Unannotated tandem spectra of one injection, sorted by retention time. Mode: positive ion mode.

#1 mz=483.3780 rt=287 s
Ion m/z    height
---------------------
130.085    28
159.080    5
174.113    9
278.249    9
289.154    8
289.193    5
336.293    14
407.328    17
420.345    12
465.364    28
466.374    12
467.363    7
483.377    100

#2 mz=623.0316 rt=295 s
Ion m/z    height
---------------------
271.168    24
333.180    27
335.235    36
353.246    71
371.256    41
389.267    52
429.260    100
430.261    42
447.267    25
455.980    27
477.989    27
540.007    33
558.008    30
623.033    66

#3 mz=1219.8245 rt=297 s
Ion m/z    height
---------------------
335.233    14
336.243    7
353.248    66
354.250    24
371.259    46
389.268    91
390.270    35
407.280    100
407.363    46
408.282    31
408.364    15
813.551    56
814.553    43
815.558    10

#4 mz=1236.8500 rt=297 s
Ion m/z    height
---------------------
353.246    20
371.261    19
389.269    54
390.267    12
407.279    99
408.282    47
424.305    23
429.262    100
430.261    12
813.559    11
830.575    50
831.575    25
835.532    59
836.535    22

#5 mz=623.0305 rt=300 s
Ion m/z    height
---------------------
156.076    34
204.979    35
269.938    35
290.926    52
331.954    33
351.957    43
353.954    33
415.967    34
455.983    45
477.991    53
540.005    88
541.011    43
558.020    41
623.027    100

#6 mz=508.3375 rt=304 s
Ion m/z    height
---------------------
107.083    8
110.072    16
114.090    6
120.082    8
156.077    20
219.012    9
360.299    6
424.215    6
448.313    10
462.335    6
492.352    7
499.237    8
505.314    8
508.338    100

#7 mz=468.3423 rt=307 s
Ion m/z    height
---------------------
110.070    20
147.118    5
156.076    17
251.185    6
253.197    8
362.316    11
363.319    7
408.316    7
409.321    6
413.304    7
422.340    6
465.362    7
466.364    10
468.344    100

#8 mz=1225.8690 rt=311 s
Ion m/z    height
---------------------
337.253    3
355.264    59
356.268    13
357.269    3
373.274    100
374.277    21
375.279    3
391.283    5
392.286    1
799.572    2
817.583    64
818.585    28
819.588    8
820.594    1

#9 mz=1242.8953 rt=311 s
Ion m/z    height
---------------------
355.262    41
356.267    8
373.275    100
374.277    25
391.285    10
426.322    70
427.325    17
431.274    8
817.582    21
818.584    13
834.609    60
835.613    31
836.612    8
839.563    4

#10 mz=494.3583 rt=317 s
Ion m/z    height
---------------------
110.072    15
112.088    6
130.070    7
156.079    14
161.130    6
196.074    6
256.128    5
388.330    8
391.734    5
432.366    6
441.328    5
448.345    6
492.350    5
494.358    100

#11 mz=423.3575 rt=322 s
Ion m/z    height
---------------------
114.092    22
121.064    8
136.075    10
173.128    17
257.133    10
263.078    11
264.269    8
308.259    52
317.244    13
323.307    11
363.333    9
365.313    11
408.313    10
423.357    100

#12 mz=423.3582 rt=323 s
Ion m/z    height
---------------------
114.089    25
131.116    6
156.078    9
173.131    18
235.092    5
263.083    16
264.082    6
264.273    5
308.259    44
323.303    11
373.276    6
407.328    7
408.317    4
423.357    100

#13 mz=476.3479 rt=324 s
Ion m/z    height
---------------------
110.070    46
123.058    11
131.083    6
156.076    25
157.079    6
168.037    8
206.098    6
256.203    8
399.327    5
430.337    16
431.347    7
476.348    100

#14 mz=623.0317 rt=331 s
Ion m/z    height
---------------------
303.198    14
393.971    18
437.310    13
455.985    13
459.323    13
464.359    17
475.989    15
477.992    31
540.004    100
540.087    12
541.007    13
558.007    25
585.363    20
623.031    72

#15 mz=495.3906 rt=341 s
Ion m/z    height
---------------------
112.077    5
114.096    8
116.072    6
123.053    10
130.096    10
143.077    4
158.087    7
173.139    4
175.119    42
176.125    7
435.197    4
477.373    4
493.326    29
495.391    100

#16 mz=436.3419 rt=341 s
Ion m/z    height
---------------------
100.074    4
101.058    3
102.062    5
142.085    20
143.090    3
159.094    3
160.096    27
161.104    2
187.107    2
336.290    8
398.274    2
416.328    2
433.265    2
436.342    100

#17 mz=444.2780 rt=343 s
Ion m/z    height
---------------------
135.116    3
138.018    4
159.091    4
164.038    3
166.050    5
168.033    61
169.036    3
188.041    4
208.065    4
344.223    5
387.242    4
425.350    4
428.376    4
444.278    100

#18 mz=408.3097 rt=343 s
Ion m/z    height
---------------------
105.069    7
114.059    6
126.020    6
132.065    21
133.062    7
142.085    7
199.142    7
348.292    14
371.279    6
373.282    6
390.272    11
394.307    10
406.276    8
408.309    100

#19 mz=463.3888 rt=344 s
Ion m/z    height
---------------------
114.090    11
128.108    21
129.109    11
152.057    5
168.035    6
174.116    6
187.143    10
190.018    4
215.135    4
290.284    10
405.346    6
444.277    8
445.276    6
463.389    100

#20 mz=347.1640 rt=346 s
Ion m/z    height
---------------------
145.007    6
163.019    9
174.039    7
185.039    7
187.054    7
189.050    8
201.075    6
209.124    11
229.067    10
269.133    10
271.121    7
307.126    7
329.152    10
347.164    100

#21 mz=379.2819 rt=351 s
Ion m/z    height
---------------------
147.114    5
152.073    3
160.097    3
237.161    5
301.254    5
315.156    3
361.267    3
377.171    11
379.282    100

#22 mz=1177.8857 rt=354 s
Ion m/z    height
---------------------
175.148    2
243.211    2
339.268    5
357.281    100
358.283    41
359.286    5
375.290    10
376.291    2
393.299    3
749.568    3
767.582    2
785.594    51
786.596    24
787.599    6

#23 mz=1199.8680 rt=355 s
Ion m/z    height
---------------------
357.278    8
358.281    2
415.282    100
416.286    23
417.288    6
433.292    20
434.297    5
435.301    1
787.518    1
807.572    32
808.575    14
809.580    4
810.588    1
1199.860   1

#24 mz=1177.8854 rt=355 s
Ion m/z    height
---------------------
147.115    2
247.172    2
275.202    3
339.268    4
340.272    2
357.279    100
358.282    26
359.284    6
375.289    11
376.292    5
393.303    2
785.591    33
786.593    21
787.594    6

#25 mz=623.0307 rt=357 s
Ion m/z    height
---------------------
287.943    27
331.954    44
333.948    25
394.977    23
415.972    21
455.987    29
464.349    30
475.992    54
477.993    26
540.003    69
541.003    23
558.018    25
606.434    23
623.033    100

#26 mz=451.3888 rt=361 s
Ion m/z    height
---------------------
109.102    7
114.090    23
166.083    6
173.130    22
263.254    5
311.253    5
351.336    6
383.333    13
393.351    10
401.337    7
449.255    7
449.328    7
449.376    5
451.390    100

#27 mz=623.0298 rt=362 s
Ion m/z    height
---------------------
125.990    59
155.013    31
174.977    33
269.930    33
285.945    40
303.269    30
393.966    30
413.976    30
455.989    37
475.996    44
477.989    40
540.007    99
558.016    53
623.030    100

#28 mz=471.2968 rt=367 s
Ion m/z    height
---------------------
136.011    5
136.076    5
137.130    7
153.041    39
154.030    5
165.052    7
174.076    5
182.080    4
299.261    5
413.262    7
452.336    6
455.352    5
469.325    5
471.297    100

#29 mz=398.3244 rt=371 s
Ion m/z    height
---------------------
109.100    6
128.107    5
145.102    7
147.114    4
156.079    6
156.179    3
174.111    6
201.161    6
238.253    100
239.256    23
380.315    5
381.316    8
396.281    4
398.326    20

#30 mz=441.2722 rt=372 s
Ion m/z    height
---------------------
98.985     13
135.118    15
149.133    13
155.010    34
189.164    14
191.179    40
203.179    25
205.194    19
229.046    29
249.185    21
299.258    100
300.262    23
379.222    15
439.358    25

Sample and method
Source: Homo sapiens
Instrument: maXis
Study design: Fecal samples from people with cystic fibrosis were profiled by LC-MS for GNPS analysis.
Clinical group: cystic fibrosis
Material: feces
Study: CF Fecal study
